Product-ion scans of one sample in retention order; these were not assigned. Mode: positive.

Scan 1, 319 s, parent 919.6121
strong (>30%): 633.3639 349.1773 639.3876 634.3665
medium (5-30%): 229.0770 501.2433 331.1646 325.1678 597.3526 343.1735 211.0642 308.1500 480.2681 519.2458

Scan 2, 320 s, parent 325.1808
strong (>30%): 211.0640 229.0746 307.1553
medium (5-30%): 247.0796 308.1580 284.0341 230.0762 181.0590 251.2004 263.1955 212.1010 285.1151 155.1047 323.1258

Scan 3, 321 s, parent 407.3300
strong (>30%): 309.2024 310.2093 207.0991
medium (5-30%): 229.0815 208.1068 389.2898 390.3168 371.2900 389.3408 333.2109 294.1786 199.1053 211.0668 239.0375

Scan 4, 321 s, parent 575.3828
strong (>30%): 291.1940
medium (5-30%): 292.1985 309.2028 309.1646 155.1073 107.1196 537.3876 159.1021 195.0843 271.9043 326.1875 249.1006 207.1170 251.2108

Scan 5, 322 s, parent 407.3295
strong (>30%): 309.2033 207.0979
medium (5-30%): 310.2019 405.2995 233.0658 222.1481 325.1785 405.2533 162.1365 251.1116 389.2996 93.0748 187.0641 152.0834

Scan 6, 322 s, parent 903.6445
strong (>30%): 331.1847 617.3989 229.0792
medium (5-30%): 313.1732 332.1865 618.4002 217.0794 307.1587 230.0831 325.1656
weak (<5%): 333.1889

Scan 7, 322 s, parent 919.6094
strong (>30%): 633.3622 639.3778 349.1658 501.2426 229.0759 405.1550 331.1550 634.3663 635.3719 325.1663 307.1531 347.1535 211.0593
medium (5-30%): 343.1779

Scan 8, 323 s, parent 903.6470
strong (>30%): 331.1840 617.3987 332.1871 229.0779
medium (5-30%): 618.4026 313.1720 211.0645 217.0784 230.0808 314.1731 325.1693 218.0801 329.1623 327.1646

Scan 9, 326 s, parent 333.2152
strong (>30%): 204.1112 229.0834 247.1300 331.1860
medium (5-30%): 207.0986 205.1163 313.1714 135.0769 314.1783 203.1076 257.1956 205.0836 248.1320 217.0796

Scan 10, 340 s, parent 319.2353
strong (>30%): 301.2107 242.2818 302.2184
medium (5-30%): 273.1864 299.1645 107.0844 111.0777 139.0281 147.1149 317.1386 197.0749 230.0824 238.2124 245.0642

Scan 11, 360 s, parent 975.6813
strong (>30%): 351.1818 333.1713 269.1049 251.0933 369.1909
medium (5-30%): 545.3146 463.2411 352.1851 645.4025 669.4418 211.0626 255.0945 627.3962 285.0971

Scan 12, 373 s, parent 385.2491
strong (>30%): 325.2107
medium (5-30%): 309.2075 265.1167 264.1523 235.0944 344.0958 383.2659 169.1245 339.1400 282.1072 143.0838 231.1740 242.3024 137.0266

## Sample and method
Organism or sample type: Cyanobacteria
Acquired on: maXis
Study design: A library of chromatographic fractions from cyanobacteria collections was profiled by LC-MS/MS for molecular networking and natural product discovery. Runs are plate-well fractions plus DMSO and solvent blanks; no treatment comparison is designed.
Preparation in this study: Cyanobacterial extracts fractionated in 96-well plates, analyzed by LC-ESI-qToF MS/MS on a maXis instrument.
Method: LC-ESI-qToF MS/MS, maXis
Title: Cyanobacteria
